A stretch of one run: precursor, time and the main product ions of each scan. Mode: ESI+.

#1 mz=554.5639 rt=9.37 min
311.292:100
270.272:94
312.296:80
551.640:55
272.290:52
298.304:52
299.042:51
283.035:49
392.768:48
409.262:48
549.989:48
117.952:46
534.230:46
161.027:43

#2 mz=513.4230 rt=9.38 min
311.290:100
256.259:41
257.264:39
314.186:39
263.101:33
283.264:33
284.264:33
478.313:33
102.085:32
335.213:29
182.016:29
264.264:29
497.312:29
109.093:27

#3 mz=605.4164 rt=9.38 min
322.162:100
493.268:99
489.319:63
545.380:61
350.161:59
433.248:57
434.288:56
198.940:54
149.022:53
401.255:53
276.145:52
494.291:52
111.118:50
244.095:50

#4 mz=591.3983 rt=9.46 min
184.073:100
213.073:94
479.261:67
214.076:55
430.872:54
533.366:54
525.365:49
256.260:48
298.892:48
283.261:47
327.327:47
588.398:47
480.272:45
309.283:44

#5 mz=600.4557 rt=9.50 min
225.071:100
207.063:44
226.076:26
290.182:26
337.203:25
161.055:24
488.304:24
284.288:23
266.173:22
559.455:22
597.597:21
243.083:21
404.350:21
356.069:20

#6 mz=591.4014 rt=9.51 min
184.067:100
213.071:96
481.272:76
382.159:74
309.205:64
164.106:63
305.275:59
367.145:58
139.068:56
104.104:55
411.373:54
313.316:53
533.375:53
589.807:53

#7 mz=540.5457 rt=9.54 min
311.289:100
256.262:48
264.268:38
312.298:36
265.262:34
283.260:29
505.353:21
321.158:20
285.310:20
309.272:17
220.931:16
537.325:16
497.272:15
503.329:15

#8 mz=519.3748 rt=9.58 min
407.245:100
347.152:47
340.269:47
330.986:45
473.456:39
516.379:39
360.701:38
399.050:36
265.297:35
202.913:34
253.063:34
517.252:34
250.134:34
184.070:32

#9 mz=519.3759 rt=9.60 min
407.240:100
408.245:48
123.117:40
346.319:34
428.310:33
117.064:31
151.145:30
223.945:30
317.194:29
465.435:29
492.378:29
303.068:28
307.295:26
370.910:26

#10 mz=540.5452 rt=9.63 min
256.259:100
283.256:77
311.294:47
284.287:43
282.275:42
217.106:29
220.171:27
311.298:27
121.093:27
319.203:27
300.283:25
373.236:24
400.268:23
299.195:23

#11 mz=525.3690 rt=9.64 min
285.146:100
313.177:62
314.180:28
286.150:25
235.164:11
264.195:9
287.141:8
313.104:7
315.172:6
285.030:6
301.294:6
108.027:6
270.946:6
522.587:6

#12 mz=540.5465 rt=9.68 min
256.261:100
311.293:77
284.290:58
283.263:29
372.218:26
313.289:26
441.316:26
291.757:25
358.747:25
313.172:24
133.083:23
312.294:23
274.281:22
104.989:22

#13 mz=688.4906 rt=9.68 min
184.065:100
686.447:76
269.100:74
250.252:65
325.157:55
251.091:51
629.465:48
308.143:46
311.108:45
686.282:45
270.103:42
673.149:42
685.271:40
686.649:39

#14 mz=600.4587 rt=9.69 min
225.071:100
281.133:16
179.065:13
207.058:12
161.055:11
213.004:10
194.129:7
226.074:7
597.632:7
598.897:7
597.319:7
100.935:6
529.459:6
177.103:6

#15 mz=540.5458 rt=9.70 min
256.259:100
284.287:70
282.278:69
257.262:64
133.055:56
456.444:53
129.982:52
311.292:52
441.224:52
252.873:50
313.171:47
538.348:47
339.225:46
274.290:45

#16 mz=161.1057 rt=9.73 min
145.072:100
159.087:44
144.076:41
146.079:38
131.057:26
81.089:25
143.114:24
73.962:22
129.040:22
145.015:22
147.080:22
132.073:22
132.057:20
79.943:19

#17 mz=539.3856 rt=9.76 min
313.178:100
299.162:84
311.292:27
300.166:26
314.180:24
256.256:20
497.275:17
301.163:12
250.183:10
284.295:10
312.294:9
301.194:9
340.997:9
300.207:8

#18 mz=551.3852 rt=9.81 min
313.176:100
311.162:97
312.167:30
314.180:22
263.198:16
261.179:9
355.073:8
315.172:7
264.201:5
223.877:5
111.959:5
372.341:5
205.159:5
261.027:5

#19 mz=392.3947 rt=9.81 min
130.153:100
149.018:86
174.983:70
225.201:68
153.002:61
198.178:57
338.331:57
131.153:56
142.119:55
161.982:54
349.231:53
156.132:52
150.019:51
226.208:50

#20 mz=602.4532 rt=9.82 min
600.424:100
264.132:43
95.079:43
109.093:39
596.523:39
268.095:37
491.306:37
538.885:37
225.070:37
267.027:36
345.209:36
490.299:36
179.003:35
338.210:35

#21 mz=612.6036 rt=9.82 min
356.346:100
355.067:91
357.346:82
177.107:63
361.839:62
282.062:61
277.125:60
144.065:59
214.257:59
329.114:59
414.085:59
347.108:58
358.050:58
243.043:57

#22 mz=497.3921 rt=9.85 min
181.047:100
109.058:83
153.052:42
182.046:38
199.057:35
376.082:34
495.562:33
138.057:32
137.056:30
153.024:27
371.788:26
242.764:26
350.240:26
175.083:25

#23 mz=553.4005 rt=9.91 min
313.177:100
311.160:40
314.177:20
550.665:14
550.626:13
551.623:9
263.200:9
264.264:9
551.374:9
315.175:8
312.161:8
265.265:7
311.287:7
261.180:6

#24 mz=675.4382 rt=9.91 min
119.078:100
320.146:72
146.114:62
313.270:48
279.272:43
61.044:39
474.804:38
364.266:36
391.253:36
660.311:36
425.306:34
177.100:33
373.301:33
136.995:32

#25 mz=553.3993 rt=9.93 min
313.178:100
311.161:34
314.178:34
264.264:24
263.188:23
551.374:18
261.177:18
265.270:17
312.164:13
550.627:13
551.624:11
440.189:11
193.952:11
127.111:10

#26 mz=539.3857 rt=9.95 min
313.178:100
299.162:98
314.180:18
300.165:15
249.177:11
301.163:8
315.169:8
263.195:6

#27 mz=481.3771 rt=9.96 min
481.370:100
313.177:70
263.195:59
314.179:39
211.002:27
321.058:27
264.197:25
266.284:24
224.056:22
308.276:22
135.002:22
159.114:22
279.162:21
463.236:21

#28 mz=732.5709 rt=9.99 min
184.068:100
339.287:17
340.288:13
185.072:11
592.570:9
392.293:8
591.564:7
337.277:7
390.269:6
184.104:5
217.101:5
589.541:5
186.073:5
327.262:4

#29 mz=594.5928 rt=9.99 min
283.258:100
184.070:99
339.344:79
312.327:76
345.213:73
133.082:72
323.294:71
271.255:70
153.079:68
510.879:65
338.340:63
180.134:62
204.143:62
240.966:62

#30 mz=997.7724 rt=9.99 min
539.372:100
540.375:42
541.382:23
545.822:13
313.193:11
775.539:11
339.284:10
285.000:10
314.176:10
436.274:10
299.173:9
481.369:9
541.445:9
833.657:9

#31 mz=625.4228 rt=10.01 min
335.215:100
385.197:44
355.066:39
313.178:20
336.219:18
386.203:14
356.067:14
359.024:13
281.051:13
341.354:11
337.224:10
539.375:10
287.906:10
383.156:10

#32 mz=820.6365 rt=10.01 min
184.069:100
818.597:35
759.528:21
757.516:13
761.544:11
481.354:10
298.112:10
311.905:10
336.227:10
632.579:10
760.527:10
82.894:9
275.168:9
762.544:9

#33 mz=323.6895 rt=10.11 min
110.969:100
178.924:94
198.938:94
201.042:87
322.168:86
186.228:84
238.207:84
232.979:83
219.057:71
155.027:68
178.964:68
297.172:68
241.071:67
287.053:67

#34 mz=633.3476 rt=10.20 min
349.113:100
365.124:94
348.122:93
367.120:51
347.116:48
366.128:44
419.133:44
102.099:38
368.118:34
210.915:32
220.978:32
421.128:32
104.990:31
104.097:31

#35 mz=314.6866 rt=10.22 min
196.937:100
187.021:95
148.971:75
178.963:67
143.960:64
277.042:64
106.055:62
147.114:61
155.032:61
312.320:60
87.053:57
167.035:55
206.938:55
199.021:52

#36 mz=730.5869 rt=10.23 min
339.286:100
184.069:66
340.287:36
337.269:26
392.291:25
367.317:15
358.871:13
588.537:13
155.173:13
159.086:13
201.141:13
279.086:12
587.538:12
340.389:12

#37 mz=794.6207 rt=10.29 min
184.068:100
185.070:11
606.551:8
120.997:8
318.176:8
263.146:8
605.543:8
377.301:7
208.127:6
553.446:6
656.563:6
526.336:6
422.262:6
591.528:6

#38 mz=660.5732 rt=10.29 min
130.152:100
553.397:22
113.077:13
419.222:12
128.099:11
111.112:11
314.189:11
183.091:10
131.155:10
296.290:9
133.076:9
168.974:8
476.174:8
554.388:8

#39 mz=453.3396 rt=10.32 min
187.032:100
167.027:34
125.051:29
222.979:28
311.192:28
207.087:28
246.101:25
406.237:25
191.028:24
188.032:23
213.065:23
217.041:22
303.290:21
307.197:21

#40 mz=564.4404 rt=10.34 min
120.989:100
193.012:48
327.194:23
284.292:19
102.978:17
312.324:15
111.110:14
175.004:12
290.189:11
236.181:10
282.185:10
311.293:10
121.990:10
118.853:9

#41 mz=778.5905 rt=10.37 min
361.270:100
184.068:54
387.287:53
775.544:46
388.288:40
639.577:38
776.528:30
420.324:30
776.560:28
637.552:27
363.279:27
721.479:27
732.503:27
185.074:26

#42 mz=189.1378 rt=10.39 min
159.091:100
173.102:72
187.125:54
174.111:51
189.135:47
172.104:41
171.085:39
144.074:30
117.072:28
161.112:27
157.090:25
158.084:25
133.067:25
145.082:25

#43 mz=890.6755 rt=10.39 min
548.537:100
569.393:41
264.264:29
872.640:26
530.535:22
264.290:21
266.283:21
435.305:19
810.591:19
314.278:19
231.108:18
531.388:18
573.865:18
203.160:17

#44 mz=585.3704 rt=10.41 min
582.575:100
583.593:66
582.447:64
342.221:43
111.109:42
311.292:42
283.258:42
285.268:41
122.098:40
530.461:40
583.307:40
284.257:39
383.241:39
264.268:39

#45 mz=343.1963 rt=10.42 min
279.015:100
194.920:53
212.930:49
258.970:48
201.041:45
242.958:41
281.010:40
268.945:40
217.029:36
111.040:35
68.967:32
240.960:31
133.079:30
199.019:30

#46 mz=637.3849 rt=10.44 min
569.381:100
570.387:43
569.109:36
351.200:34
313.170:32
127.142:29
191.791:28
133.079:23
309.286:23
633.584:23
569.432:23
371.190:22
219.154:21
253.060:21

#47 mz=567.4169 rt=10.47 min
313.178:100
327.192:62
312.320:31
284.291:26
314.183:26
283.261:24
277.208:17
263.197:16
328.195:12
302.306:12
311.292:12
299.297:10
310.301:9
473.302:9

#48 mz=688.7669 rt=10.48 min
668.229:100
685.434:87
619.531:86
184.067:83
668.757:80
357.071:58
686.551:57
667.230:54
554.396:51
255.993:47
296.178:45
667.764:44
686.507:44
668.714:43

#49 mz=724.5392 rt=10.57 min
164.003:100
339.287:100
250.137:66
184.070:65
666.526:62
682.483:55
667.546:51
279.265:47
251.088:45
269.106:38
186.127:34
222.106:34
337.213:34
721.428:34

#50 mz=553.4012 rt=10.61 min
313.177:100
314.182:20
315.171:8
550.618:7
263.197:6

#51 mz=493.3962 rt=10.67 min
381.256:100
172.079:41
156.980:39
433.336:38
491.324:38
359.346:37
477.813:34
474.379:31
179.174:31
201.858:31
363.161:30
490.288:29
260.115:28
459.816:28

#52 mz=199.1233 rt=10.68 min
169.072:100
183.092:93
184.101:65
112.933:52
195.131:46
171.076:46
171.105:44
196.130:42
182.086:41
185.110:40
173.098:39
156.058:37
172.105:36
186.090:36

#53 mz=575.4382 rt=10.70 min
575.433:100
463.305:42
209.128:27
251.162:24
401.340:23
144.073:22
461.914:22
572.204:22
351.179:22
179.092:21
225.177:21
417.250:21
225.081:20
485.345:20

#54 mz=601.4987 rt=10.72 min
228.997:100
281.097:74
178.994:65
194.990:50
195.995:49
213.002:49
249.071:44
180.975:42
214.987:40
197.005:38
196.969:36
282.094:33
283.083:33
164.980:32

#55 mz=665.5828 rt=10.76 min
662.463:100
663.468:88
276.118:77
225.072:27
661.463:23
250.141:23
138.052:21
278.133:21
662.548:21
244.926:19
294.130:19
155.096:19
307.187:19
341.302:19

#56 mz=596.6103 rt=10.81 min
312.322:100
311.295:34
264.264:32
131.103:25
199.061:22
267.076:22
115.111:21
201.125:20
197.006:20
369.356:19
165.158:19
283.265:19
155.175:18
164.910:18

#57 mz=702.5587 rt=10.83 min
339.286:100
355.068:40
364.257:38
340.290:34
561.520:26
357.065:22
223.059:22
265.247:21
684.547:20
371.097:20
299.062:16
173.073:15
279.261:15
431.081:15

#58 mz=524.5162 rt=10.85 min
250.247:100
238.246:84
264.263:58
522.599:57
268.257:34
381.199:28
250.277:21
477.700:21
140.117:20
252.262:19
269.265:19
236.239:18
225.236:17
357.353:17

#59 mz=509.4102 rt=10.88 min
263.191:100
507.328:63
250.276:59
307.797:58
256.257:56
251.252:50
507.274:50
338.803:47
269.266:45
286.032:43
142.928:42
177.103:42
241.098:42
426.802:42

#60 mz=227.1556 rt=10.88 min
198.102:100
210.109:93
170.080:88
183.089:65
212.124:52
199.117:49
212.131:49
119.085:47
155.980:46
196.091:46
209.105:43
185.105:42
225.132:42
211.120:42

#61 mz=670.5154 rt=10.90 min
138.051:100
558.374:87
668.614:85
559.388:82
177.111:66
168.060:63
644.716:61
277.129:58
446.241:57
597.657:57
597.769:57
240.093:55
511.320:55
264.197:54

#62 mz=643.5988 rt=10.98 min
391.302:100
640.619:73
262.246:45
121.009:40
264.263:34
392.252:34
171.026:34
373.292:33
137.001:28
266.212:28
608.591:28
324.221:27
217.103:27
473.107:27

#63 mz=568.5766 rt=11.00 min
568.569:100
311.283:74
285.295:60
566.563:34
505.321:28
282.267:26
484.485:25
326.078:24
487.208:24
122.087:23
261.223:23
339.330:23
283.272:23
312.315:23

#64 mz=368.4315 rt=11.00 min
68.944:100
267.157:100
282.272:91
270.239:90
344.410:76
295.198:67
324.318:67
210.049:62
163.065:59
323.729:59
268.173:55
325.098:21

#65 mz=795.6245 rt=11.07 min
184.069:100
735.531:15
792.583:14
185.072:13
179.110:12
115.068:10
310.316:9
139.003:9
220.172:9
249.107:9
255.233:9
325.261:9
757.560:8
463.943:8

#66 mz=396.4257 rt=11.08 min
130.153:100
284.283:72
340.349:66
198.955:53
341.369:53
378.029:49
174.999:44
285.042:42
283.280:38
209.194:37
152.098:34
87.994:31
394.202:31
321.326:29

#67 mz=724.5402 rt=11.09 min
337.270:100
184.067:79
164.005:72
724.531:44
682.489:44
339.287:40
338.271:32
390.268:30
683.485:28
311.151:24
392.292:24
273.139:24
423.278:24
270.070:23

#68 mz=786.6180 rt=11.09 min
184.068:100
185.070:15
605.547:8
782.625:7
152.998:7
603.532:7
311.298:7
709.379:6
219.134:6
135.884:6
683.466:6
726.508:6
460.953:5
784.587:5

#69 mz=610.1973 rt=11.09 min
355.069:100
221.082:50
357.066:46
355.116:39
279.193:37
193.127:34
109.097:31
222.086:31
300.054:29
320.681:28
469.324:28
301.074:28
416.032:28
519.355:25

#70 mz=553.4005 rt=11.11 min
313.177:100
550.625:36
314.176:34
263.187:18
315.179:18
177.111:12
254.172:12
169.174:11
254.311:11
415.256:11
355.076:11
139.148:11
268.294:11
116.050:10

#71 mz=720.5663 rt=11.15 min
184.068:100
681.478:15
118.091:11
718.573:11
125.093:10
230.151:10
561.508:10
239.113:9
164.091:9
185.070:9
489.385:8
110.919:8
101.057:8
186.070:8

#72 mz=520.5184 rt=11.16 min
264.263:100
282.273:26
201.810:20
64.082:19
252.269:19
265.268:18
348.053:16
477.419:16
518.298:16
343.215:16
455.963:16
255.235:16
517.428:15
103.022:14

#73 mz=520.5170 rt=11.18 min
264.265:100
265.268:31
256.238:26
282.275:26
252.267:17
133.081:15
227.878:15
211.201:15
154.119:14
456.210:14
281.040:13
264.148:13
233.118:13
260.090:13

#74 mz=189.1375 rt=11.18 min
174.111:100
159.085:93
187.119:80
160.093:77
171.088:77
172.097:64
173.104:37
130.061:37
145.137:26
145.085:26
146.089:24
107.066:24
186.132:23
189.134:23

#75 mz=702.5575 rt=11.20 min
339.286:100
280.266:26
313.270:25
562.518:22
340.296:19
364.260:19
226.952:16
237.164:16
189.160:15
429.077:15
383.215:14
561.526:14
355.077:12
358.065:12

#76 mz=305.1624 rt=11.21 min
113.055:100
114.057:18
120.080:17
156.169:17
263.121:17
265.139:16
247.129:15
290.175:15
262.147:14
259.125:14
264.200:13
292.168:13
176.014:13
275.878:13

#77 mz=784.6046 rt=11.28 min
184.068:100
353.156:53
297.092:37
279.082:31
298.096:15
185.069:13
122.086:11
409.224:10
784.599:9
465.286:9
334.197:8
131.084:8
354.165:8
158.066:8

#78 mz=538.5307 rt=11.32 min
264.265:100
282.275:18
265.268:17
252.265:12

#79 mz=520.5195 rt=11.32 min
264.266:100
282.276:33
252.264:32
265.269:29
133.088:16
255.241:14
203.175:12
178.028:12
113.117:11
279.139:11
502.335:11
121.093:11
260.289:11
122.100:10

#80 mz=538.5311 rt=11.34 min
264.266:100
265.268:27
282.276:16
252.266:15
283.279:5

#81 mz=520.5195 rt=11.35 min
264.265:100
265.268:40
252.267:28
282.276:21
97.061:14
145.970:12
191.183:11
284.275:11
68.067:11
236.227:10
296.291:10
223.806:10
381.107:10
518.335:10

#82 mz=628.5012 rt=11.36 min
560.501:100
561.497:99
562.500:38
562.559:32
312.292:27
469.514:27
561.363:27
94.058:25
371.095:24
90.057:23
561.773:22
561.717:22
97.098:21
223.070:21

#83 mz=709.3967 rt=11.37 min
173.072:100
706.521:73
237.158:70
146.982:67
357.196:64
650.401:63
439.292:61
673.547:57
291.217:52
351.168:51
276.162:50
413.224:49
668.306:49
707.421:49

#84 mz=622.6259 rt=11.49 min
311.291:100
604.621:82
338.336:67
326.309:62
133.083:57
341.342:55
152.081:53
299.143:51
338.196:51
115.100:48
215.140:48
278.189:46
538.982:45
553.400:44

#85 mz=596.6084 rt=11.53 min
312.322:100
311.293:55
313.329:31
330.337:14
216.863:13
357.215:13
285.218:12
161.115:11
135.092:10
563.892:10
312.371:10
230.266:10
310.305:10
437.164:10

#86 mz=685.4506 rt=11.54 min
184.067:100
239.051:97
235.061:94
409.758:86
245.166:85
158.082:74
295.128:73
297.186:69
609.392:66
177.047:65
253.146:65
325.078:62
133.081:61
355.075:61

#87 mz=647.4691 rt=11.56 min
392.307:100
152.995:91
154.001:61
262.252:58
311.287:57
645.491:57
111.133:55
283.251:55
452.292:55
563.358:55
145.116:50
264.268:50
129.980:49
128.079:48

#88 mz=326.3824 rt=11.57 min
109.095:100
152.145:81
164.004:78
199.103:76
186.217:65
204.086:65
324.174:65
141.979:63
245.873:62
281.240:60
282.269:60
324.350:60
209.108:57
324.210:57

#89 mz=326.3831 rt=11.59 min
233.225:100
324.259:97
324.211:95
123.107:91
182.938:81
277.944:81
225.180:78
311.198:75
324.159:75
269.100:73
122.094:72
272.209:70
218.998:66
245.936:66

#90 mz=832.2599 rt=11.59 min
355.068:100
281.046:46
299.056:46
221.085:42
429.088:41
184.070:37
363.284:36
489.061:35
356.067:33
505.104:25
301.098:24
283.044:22
359.045:22
218.157:21

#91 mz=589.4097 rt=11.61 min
400.233:100
471.970:97
297.244:95
133.077:94
416.182:92
371.187:91
587.554:91
261.083:89
533.340:83
285.007:81
164.104:80
404.191:78
129.086:72
306.173:70

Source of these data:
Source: Homo sapiens
Instrument: maXis
Extract: ethyl acetate then methanol
Clinical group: cystic fibrosis
Material: sputum
Project: Old Sputum Longitudinal
